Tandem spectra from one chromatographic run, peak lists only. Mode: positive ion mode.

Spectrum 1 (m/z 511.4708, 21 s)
Ion m/z	Abund
494.2264	32
494.1480	40
493.2355	32
493.2050	32
493.1639	80
475.1362	24
466.1898	39
451.1498	100
395.0850	14
359.1060	27
349.1193	20
331.1202	20
311.2509	19
184.0674	20
183.0769	54
133.0820	4
129.0526	4
119.0827	8
88.1085	7

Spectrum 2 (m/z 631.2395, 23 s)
Ion m/z	Abund
631.2311	21
548.9565	62
532.9827	28
532.8099	15
530.9818	21
490.9594	12
467.0209	12
466.9514	100
466.9207	17
450.9798	38
448.9800	30
408.9612	14
384.9463	20
302.9436	93
300.9439	16
292.8756	18
286.9717	44
284.9724	54
268.9985	20
260.9295	12
244.9522	21
220.9404	22
218.9404	13
204.9670	15
202.9671	19
138.9366	34
136.9392	13
112.8946	12

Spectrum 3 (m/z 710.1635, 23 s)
Ion m/z	Abund
710.1625	48
692.1599	33
650.2098	21
612.9741	22
612.8205	48
554.8594	25
546.9543	99
546.7904	15
546.6744	19
530.9809	56
530.8138	47
464.9547	43
456.8803	26
448.9770	36
448.8111	30
432.8379	31
382.9473	27
300.9447	58
294.8728	33
292.8753	100
284.9727	73
276.9019	34
270.8260	16
268.8307	44
218.9425	28
202.9686	20
136.9386	20
112.8950	50

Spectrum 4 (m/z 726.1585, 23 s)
Ion m/z	Abund
666.1769	23
644.9432	10
628.9626	13
628.7905	35
562.9298	100
546.9554	54
546.7867	37
480.9232	19
474.8238	14
472.8547	11
464.9504	55
464.7823	17
448.9814	18
448.8138	27
382.9501	22
316.9186	21
308.8501	12
300.9456	69
294.8729	23
292.8743	69
284.9697	25
278.8984	10
276.9008	14
268.8292	27
234.9157	10
218.9434	27
136.9402	20
112.8948	19

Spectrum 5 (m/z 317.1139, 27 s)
Ion m/z	Abund
317.1138	11
299.1375	2
234.9163	16
218.9425	37
136.9394	100

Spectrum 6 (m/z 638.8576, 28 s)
Ion m/z	Abund
638.8616	52
556.9117	25
556.8523	12
552.8697	21
540.9353	57
540.8771	49
540.7187	16
496.9381	17
458.9356	15
458.8791	17
454.8868	21
392.9047	64
376.9299	100
360.9514	38
332.8883	11
324.9037	11
316.9549	26
316.9207	21
294.9273	36
294.8722	20
292.8755	13
278.9557	12
274.9057	12
258.9353	11
234.9187	18
136.9763	12
136.9384	23
114.8901	17

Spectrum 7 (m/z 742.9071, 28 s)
Ion m/z	Abund
742.9048	100
712.8006	7
683.1605	9
683.0402	9
681.1398	14
660.9053	15
660.8148	7
645.1991	7
644.9321	11
578.9003	10
562.9886	6
562.9276	62
562.7526	8
496.8939	7
480.9243	17
469.1568	6
464.9481	15
398.9216	10
382.9544	20
324.9067	11
316.9182	38
300.9433	53
284.9713	15
234.9155	15
218.9423	26
176.8735	8
160.8990	12
136.9387	16

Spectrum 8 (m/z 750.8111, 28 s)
Ion m/z	Abund
750.8190	100
691.1548	36
690.9340	48
690.8969	48
690.8450	48
690.7912	36
690.7244	36
653.1891	35
653.0339	35
652.9656	35
652.8272	58
630.7480	34
570.9074	43
570.8484	33
554.7794	21
496.8944	41
472.8499	59
456.8758	53
425.1430	28
324.9029	41
308.8470	32
292.8714	100
243.0182	28
234.9179	28
218.9412	27
210.8625	49
176.8730	72
160.8979	17

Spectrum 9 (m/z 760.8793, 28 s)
Ion m/z	Abund
760.8883	33
701.1547	9
701.1141	100
700.8820	12
700.8407	36
663.2732	8
662.9277	8
662.8353	14
662.8227	8
662.7899	8
657.1223	39
602.8726	16
580.8986	19
564.9929	8
536.8433	19
498.9020	7
480.9279	11
416.8645	18
400.9240	17
400.8887	11
385.0302	9
324.9058	8
316.9175	29
300.9417	10
184.0721	12
176.8750	9
160.8965	8
136.9365	18

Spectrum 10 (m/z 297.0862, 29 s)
Ion m/z	Abund
279.2296	4
279.1985	5
279.1547	3
279.1193	6
261.1884	2
255.1058	2
237.1609	5
215.1011	3
179.1091	2
149.0210	2
135.0749	1
133.0636	22
129.9872	25
128.9846	100
127.9770	2
116.8904	1
114.8953	2
111.0808	1
79.0555	1

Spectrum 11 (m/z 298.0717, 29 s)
Ion m/z	Abund
298.0686	78
281.1729	8
238.1835	6
216.0118	5
196.9182	5
187.0015	2
168.0024	2
153.0891	1
152.9276	3
139.0734	1
135.0788	6
134.0658	8
133.0646	2
130.9807	100
129.9856	7
129.9754	5
128.9842	28
71.0870	4

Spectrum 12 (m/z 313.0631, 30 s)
Ion m/z	Abund
295.2234	2
277.2137	1
239.0724	1
231.0729	2
205.0853	3
168.0879	5
167.0852	1
149.0225	16
146.9553	5
145.9612	25
144.9583	100
91.0543	11

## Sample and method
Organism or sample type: Homo sapiens
Preparation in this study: Serum lipid extraction.
This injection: method: LC-QTOF positive mode; material: serum; clinical group: benign multiple sclerosis
Title: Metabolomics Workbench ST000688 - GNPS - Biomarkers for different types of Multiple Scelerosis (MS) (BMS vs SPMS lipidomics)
